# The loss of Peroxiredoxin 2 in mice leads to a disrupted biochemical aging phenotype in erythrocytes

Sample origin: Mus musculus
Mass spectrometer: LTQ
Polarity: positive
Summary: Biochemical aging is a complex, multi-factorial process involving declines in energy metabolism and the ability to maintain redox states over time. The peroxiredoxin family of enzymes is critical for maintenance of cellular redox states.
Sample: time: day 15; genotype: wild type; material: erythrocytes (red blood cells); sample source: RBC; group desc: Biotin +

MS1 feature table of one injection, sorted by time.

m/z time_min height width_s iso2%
883.2 4.87 2.1e4 4 -
610.9 4.87 1.7e4 3 -
461.7 4.87 1.2e4 5 -
435.5 4.87 1.2e4 4 -
637.1 4.88 6.8e4 4 -
810.6 4.88 4.3e4 8 -
747.6 4.88 4.3e4 2 -
727.3 4.88 4.0e4 1 -
498.2 4.88 3.7e4 2 -
867.2 4.88 3.2e4 3 -
707.0 4.88 3.1e4 2 -
723.2 4.88 2.4e4 2 -
729.9 4.88 2.1e4 2 -
459.4 4.88 2.1e4 3 -
903.6 4.88 2.1e4 3 -
858.3 4.88 1.9e4 7 -
453.4 4.88 1.5e4 6 -
883.8 4.88 1.3e4 2 -
852.4 4.88 1.2e4 2 -
653.0 4.88 1.2e4 2 -
643.5 4.88 3.9e4 2 -
253.2 4.88 2.1e4 3 -
861.4 4.88 1.8e4 4 -
937.3 4.89 6.4e4 2 -
870.2 4.89 1.9e4 4 -
119.0 4.89 1.7e4 18 -
418.2 4.90 7.1e4 2 -
116.2 4.90 2.6e4 6 -
423.2 4.90 1.8e4 3 -
844.9 4.90 1.7e4 3 -
416.4 4.90 1.5e4 4 -
579.7 4.90 1.2e4 2 -
615.0 4.90 1.1e4 4 -
394.4 4.90 6.9e4 10 -
343.2 4.90 2.9e4 3 -
824.0 4.90 2.6e4 3 -
405.3 4.90 1.5e4 8 -
774.8 4.90 1.3e4 4 -
660.0 4.90 1.2e4 3 -
620.0 4.90 1.2e4 4 -
456.2 4.90 1.1e4 3 -
404.0 4.91 6.3e4 2 -
172.3 4.91 4.9e4 18 -
242.0 4.91 4.2e4 2 -
977.0 4.91 3.6e4 2 -
488.2 4.91 3.3e4 3 -
249.2 4.91 2.5e4 7 -
874.7 4.91 2.2e4 2 -
644.3 4.91 1.7e4 2 -
476.2 4.91 1.3e4 3 -
649.2 4.91 1.0e4 3 -
218.1 4.92 7.4e4 2 -
882.3 4.92 5.6e4 4 -
284.1 4.92 2.7e4 6 -
353.5 4.92 1.6e4 4 -
142.2 4.92 1.3e4 7 -
660.6 4.92 1.3e4 4 -
632.4 4.92 1.0e4 5 -
999.6 4.92 3.5e4 4 -
919.8 4.92 3.4e4 3 -
219.1 4.92 2.6e4 6 -
878.7 4.92 2.3e4 3 -
526.1 4.92 2.1e4 2 -
623.7 4.92 2.0e4 2 -
247.1 4.92 1.7e4 5 -
405.9 4.92 1.1e4 3 -
262.0 4.93 5.0e4 3 -
267.2 4.93 3.1e4 3 -
903.6 4.93 2.9e4 2 -
907.6 4.93 2.9e4 2 -
890.8 4.93 2.7e4 2 -
617.2 4.93 2.6e4 2 -
996.2 4.93 2.2e4 2 -
628.4 4.93 1.7e4 3 -
473.6 4.93 1.6e4 5 -
481.0 4.93 1.3e4 5 -
659.0 4.93 1.1e4 2 -
474.5 4.93 9.5e3 4 -
542.2 4.94 7.7e4 2 -
498.2 4.94 5.7e4 3 -
503.3 4.94 5.5e4 2 -
885.0 4.94 4.5e4 2 -
332.1 4.94 4.3e4 2 -
333.1 4.94 3.6e4 2 -
902.6 4.94 2.0e4 4 -
266.1 4.94 1.6e4 2 -
376.8 4.94 1.6e4 2 -
673.0 4.94 1.2e4 2 -
126.2 4.94 1.1e4 5 -
596.9 4.94 1.0e4 3 -
588.2 4.94 1.0e4 2 -
591.4 4.95 4.8e4 2 -
399.3 4.95 4.6e4 2 -
403.1 4.95 4.6e4 2 -
586.3 4.95 4.5e4 3 -
876.3 4.95 2.3e4 4 -
941.2 4.95 1.4e4 6 -
381.3 4.95 1.4e4 6 -
830.7 4.95 1.1e4 4 -
356.0 4.95 6.9e4 2 -
824.8 4.95 3.5e4 4 -
518.2 4.95 3.1e4 2 -
357.2 4.95 2.9e4 3 -
956.6 4.95 2.9e4 3 -
520.3 4.95 1.5e4 6 -
879.7 4.95 1.4e4 2 -
804.6 4.95 9.3e3 3 -
937.4 4.96 3.4e4 3 -
630.4 4.96 2.5e4 4 -
979.9 4.96 2.3e4 3 -
674.3 4.96 1.8e4 3 -
144.2 4.96 1.2e4 9 -
348.0 4.97 5.3e4 2 -
345.2 4.97 4.7e4 2 -
972.3 4.97 4.0e4 2 -
411.9 4.97 3.8e4 8 -
869.4 4.97 3.1e4 4 -
353.3 4.97 2.9e4 2 -
504.4 4.97 2.3e4 3 -
811.6 4.97 1.8e4 4 -
425.2 4.97 1.2e4 3 -
689.9 4.97 1.5e4 3 -
411.4 4.98 5.8e4 7 -
693.8 4.98 1.1e4 3 -
806.6 4.99 3.1e4 6 -
576.2 4.99 3.0e4 2 -
577.3 4.99 1.9e4 3 -
883.9 4.99 1.8e4 4 -
836.3 4.99 1.7e4 3 -
436.2 4.99 1.5e4 7 -
525.0 4.99 1.4e4 5 -
612.2 4.99 1.3e4 5 -
452.4 4.99 1.1e4 7 -
493.6 4.99 1.1e4 3 -
530.4 4.99 1.1e4 5 -
540.1 4.99 1.0e4 3 -
393.1 4.99 2.0e4 5 -
636.5 4.99 1.8e4 6 -
524.1 4.99 1.8e4 4 -
837.4 4.99 1.6e4 3 -
805.7 4.99 1.5e4 4 -
523.1 4.99 1.4e4 5 -
952.5 4.99 1.4e4 2 -
672.2 4.99 1.2e4 4 -
886.2 5.00 2.1e4 10 -
522.1 5.00 1.9e4 2 -
676.4 5.00 1.9e4 6 -
824.3 5.00 1.8e4 3 -
506.3 5.00 1.8e4 2 -
113.2 5.00 1.6e4 12 -
578.2 5.00 1.5e4 4 -
860.4 5.00 1.2e4 3 -
311.2 5.01 5.3e4 2 -
463.9 5.01 4.4e4 2 -
328.2 5.01 3.7e4 4 -
505.4 5.01 3.1e4 4 -
333.3 5.01 2.7e4 6 -
463.0 5.01 2.4e4 4 -
765.3 5.01 2.4e4 2 -
971.6 5.01 2.3e4 2 -
448.2 5.01 2.2e4 2 -
535.8 5.01 1.3e4 3 -
469.2 5.01 1.3e4 4 -
714.1 5.01 9.9e3 4 -
464.9 5.02 3.4e4 2 -
512.3 5.02 2.5e4 3 -
447.3 5.02 2.4e4 2 -
317.2 5.02 2.0e4 4 -
467.1 5.02 1.5e4 4 -
141.2 5.02 1.3e4 7 -
411.0 5.02 6.6e4 3 -
432.2 5.02 4.1e4 2 -
431.3 5.02 4.1e4 2 -
517.4 5.02 3.5e4 2 -
271.2 5.02 3.0e4 14 -
434.5 5.02 2.7e4 6 -
342.1 5.02 2.5e4 4 -
751.1 5.02 1.6e4 4 -
835.9 5.02 1.6e4 4 -
514.3 5.02 1.4e4 7 -
602.3 5.02 1.2e4 6 -
494.5 5.02 1.2e4 4 -
552.2 5.02 1.2e4 4 -
508.3 5.02 1.2e4 4 -
366.3 5.02 1.1e4 5 -
596.3 5.02 9.5e3 3 -
343.2 5.03 2.6e4 3 -
337.1 5.03 2.0e4 4 -
374.2 5.03 1.7e4 12 -
458.3 5.03 1.7e4 2 -
809.2 5.03 1.7e4 5 -
594.5 5.03 1.3e4 5 -
461.1 5.03 1.3e4 3 -
492.0 5.03 1.1e4 2 -
739.5 5.03 1.1e4 3 -
253.2 5.04 7.7e4 2 -
526.2 5.04 2.3e4 2 -
406.2 5.04 1.4e4 4 -
471.4 5.04 1.2e4 6 -
549.4 5.04 1.1e4 6 -
